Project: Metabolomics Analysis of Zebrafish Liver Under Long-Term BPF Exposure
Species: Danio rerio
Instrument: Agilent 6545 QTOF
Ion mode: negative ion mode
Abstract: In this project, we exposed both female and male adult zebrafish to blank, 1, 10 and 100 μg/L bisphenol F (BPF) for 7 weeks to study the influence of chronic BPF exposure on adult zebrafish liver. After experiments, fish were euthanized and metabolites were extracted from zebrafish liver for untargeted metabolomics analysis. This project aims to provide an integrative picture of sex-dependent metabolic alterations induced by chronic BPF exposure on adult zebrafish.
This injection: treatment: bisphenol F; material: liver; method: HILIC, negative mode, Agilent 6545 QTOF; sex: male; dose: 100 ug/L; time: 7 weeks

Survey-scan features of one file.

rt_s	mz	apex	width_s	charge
319	157.1	3.7e2	30	-
324	73.0	2.5e2	5	-
325	278.1	3.8e2	9	-
325	154.0	3.7e2	14	-
326	215.1	2.9e2	11	-
329	377.1	2.6e2	7	-
335	293.2	3.5e2	20	-
337	169.1	3.7e2	16	-
337	123.9	3.3e2	12	-
337	311.2	2.9e2	11	-
338	143.1	3.0e2	5	-
339	101.1	3.2e2	28	-
339	173.0	2.5e2	7	-
340	417.2	3.1e2	5	-
340	229.0	3.0e2	7	-
341	282.0	3.5e2	4	-
341	173.1	3.5e2	5	-
341	157.1	3.2e2	11	-
341	473.2	3.2e2	6	-
342	353.2	3.1e2	4	-
343	344.1	2.9e2	4	-
344	111.0	3.7e2	18	-
344	141.0	3.5e2	12	-
345	189.0	3.6e2	18	-
345	220.0	3.2e2	11	-
346	107.0	3.1e2	15	-
347	237.1	2.8e2	6	-
353	253.0	3.0e2	5	-
355	123.9	2.6e2	10	-
360	157.1	2.7e2	10	-
362	121.0	2.8e2	6	-
371	381.1	2.6e2	5	-
373	157.1	3.3e2	16	-
379	173.0	3.1e2	6	-
380	97.0	3.8e2	19	-
380	157.1	2.9e2	17	-
383	121.0	3.0e2	21	-
386	167.0	3.8e2	9	-
389	105.9	3.6e2	70	-
395	175.0	3.6e2	4	-
399	157.1	3.0e2	9	-
402	280.1	3.3e2	17	-
402	328.1	3.1e2	10	-
411	341.1	3.3e2	9	-
412	145.0	3.4e2	8	-
417	134.0	3.6e2	10	-
417	173.0	2.9e2	9	-
419	154.1	3.0e2	12	-
420	123.0	2.9e2	6	-
421	560.9	3.3e2	60	-
426	81.0	2.9e2	16	-
426	365.0	2.8e2	6	-
429	229.0	2.7e2	6	-
430	191.0	3.2e2	18	-
431	157.1	2.8e2	31	-
433	143.1	3.5e2	25	-
434	115.1	3.0e2	20	-
435	487.1	2.9e2	5	-
446	182.0	3.4e2	4	-
449	115.1	3.7e2	24	-
454	81.0	3.1e2	10	-
456	143.1	2.5e2	8	-
464	147.0	3.2e2	16	-
465	77.0	3.1e2	5	-
465	445.1	3.1e2	6	-
473	77.0	3.4e2	9	-
474	173.0	2.8e2	6	-
477	81.0	3.5e2	25	-
477	403.0	3.5e2	10	-
480	143.1	3.5e2	5	-
480	157.1	2.7e2	7	-
488	143.9	3.5e2	19	-
488	87.0	3.0e2	10	-
492	85.0	3.3e2	5	-
495	143.1	3.5e2	17	-
500	166.1	2.9e2	20	-
506	325.1	3.0e2	6	-
518	175.0	3.8e2	34	-
518	157.1	2.9e2	11	-
521	293.2	3.2e2	21	-
525	96.0	3.5e2	36	-
530	115.1	3.7e2	28	-
531	97.0	3.6e2	10	-
534	166.1	3.3e2	11	-
536	188.9	3.1e2	12	-
536	294.9	2.5e2	5	-
537	143.1	2.5e2	9	-
550	123.9	2.7e2	11	-
551	222.9	2.9e2	5	-
551	320.8	2.8e2	4	-
553	260.9	3.2e2	7	-
556	244.9	3.3e2	4	-
556	184.9	2.3e2	9	-
558	85.0	3.5e2	16	-
574	157.1	2.9e2	4	-
575	115.1	2.9e2	7	-
582	560.9	2.9e2	11	-
585	97.0	2.6e2	9	-
589	143.1	3.1e2	11	-
590	154.9	3.0e2	8	-
591	115.1	3.4e2	23	-
593	96.0	3.8e2	81	-
596	97.0	2.7e2	8	-
607	560.9	2.8e2	14	-
610	238.9	3.2e2	7	-
619	97.0	2.5e2	15	-
629	293.2	2.8e2	14	-
629	123.9	2.6e2	12	-
632	560.9	2.6e2	19	-
639	293.2	2.9e2	7	-
644	107.9	2.6e2	9	-
645	97.0	3.0e2	12	-
655	115.1	3.1e2	11	-
656	560.9	3.1e2	17	-
657	283.3	3.3e2	78	-
662	96.0	3.2e2	13	-
663	107.9	2.5e2	15	-
664	293.2	2.7e2	17	-
669	89.0	3.2e2	8	-
683	143.1	2.7e2	8	-
684	560.9	3.1e2	20	-
687	107.9	3.0e2	15	-
691	115.1	2.9e2	19	-
691	116.9	2.9e2	9	-
697	97.0	2.6e2	8	-
703	560.9	2.7e2	6	-
714	560.9	3.0e2	9	-
714	293.2	2.9e2	4	-
721	293.2	3.2e2	7	-
726	96.0	2.8e2	12	-
741	81.0	2.5e2	10	-
744	283.3	3.5e2	42	-
744	123.9	3.1e2	12	-
744	77.0	3.1e2	5	-
745	96.0	3.2e2	14	-
745	250.0	3.1e2	48	-
746	560.9	2.5e2	12	-
755	234.9	2.8e2	18	-
793	234.9	3.1e2	11	-
800	89.0	2.8e2	9	-
825	89.0	2.9e2	6	-
831	81.0	2.5e2	9	-
833	283.3	3.4e2	92	-
849	77.0	2.9e2	9	-
869	293.2	2.7e2	10	-
873	77.0	2.4e2	14	-
892	123.9	3.1e2	7	-
904	77.0	2.6e2	9	-
950	77.0	3.1e2	18	-
958	96.0	3.0e2	6	-
978	196.0	3.8e2	98	-
987	85.0	2.7e2	22	-
988	325.0	3.1e2	32	-
996	491.0	3.5e2	21	-
1003	325.0	3.2e2	5	-
1011	85.0	3.2e2	30	-
1017	491.0	3.5e2	119	-
1021	183.0	2.6e2	19	-
1029	957.0	2.8e2	7	-
1030	325.0	3.2e2	47	-
1053	183.0	3.4e2	42	-
1054	95.0	3.2e2	27	-
1062	129.0	3.0e2	14	-
1065	85.0	3.4e2	31	-
1069	325.0	3.0e2	10	-
1072	957.0	2.9e2	19	-
1088	91.0	2.3e2	8	-
1095	129.0	2.8e2	13	-
1096	325.0	3.0e2	26	-
1100	957.0	2.9e2	33	-
1113	196.0	3.7e2	224	-
1119	85.0	3.2e2	26	-
1121	95.0	3.1e2	10	-
1124	129.0	3.3e2	6	-
1125	495.0	3.4e2	16	-
1137	246.0	3.7e2	76	-
1138	325.0	3.3e2	41	-
1144	129.0	3.2e2	16	-
1144	491.0	3.1e2	34	-
1146	95.0	3.0e2	9	-
1146	957.0	2.3e2	7	-
1157	183.0	2.8e2	20	-
1166	95.0	3.2e2	7	-
1171	129.0	3.0e2	24	-
1171	495.0	2.6e2	13	-
1186	325.0	2.8e2	11	-
1194	957.0	3.0e2	34	-
1195	183.0	2.4e2	6	-
1199	325.0	3.7e2	39	-
1202	491.0	3.4e2	35	-
1204	265.0	2.7e2	9	-
1206	85.0	3.6e2	53	-
1210	495.0	3.0e2	27	-
1213	183.0	3.2e2	10	-
1234	495.0	2.4e2	7	-
1246	325.0	2.9e2	8	-
1250	183.0	3.0e2	11	-
1252	85.0	3.6e2	36	-
1256	495.0	2.7e2	13	-
1259	325.0	2.8e2	6	-
1261	265.0	2.6e2	8	-
1264	183.0	3.3e2	13	-
1270	129.0	3.6e2	122	-
1276	85.0	3.4e2	16	-
1277	325.0	3.4e2	15	-
1286	491.0	3.5e2	110	-
1296	325.0	3.1e2	10	-
1298	495.0	2.8e2	11	-
1299	85.0	3.7e2	32	-
1303	183.0	3.1e2	19	-
1318	196.0	3.6e2	49	-
1319	415.0	2.4e2	8	-
1324	246.0	3.3e2	99	-
1328	325.0	2.8e2	17	-
1332	495.0	3.0e2	32	-
1341	491.0	3.3e2	41	-
1343	957.0	3.3e2	52	-
1345	95.0	3.6e2	82	-
1357	196.0	3.1e2	9	-
1359	325.0	3.2e2	55	-
1359	183.0	2.7e2	9	-
1361	129.0	3.8e2	31	-
1369	957.0	2.8e2	6	-
1389	957.0	2.8e2	19	-
1394	95.0	3.5e2	60	-
1395	495.0	2.6e2	9	-
1404	325.0	2.8e2	11	-
1405	183.0	2.6e2	14	-
1412	495.0	2.9e2	20	-
1432	415.0	2.5e2	6	-
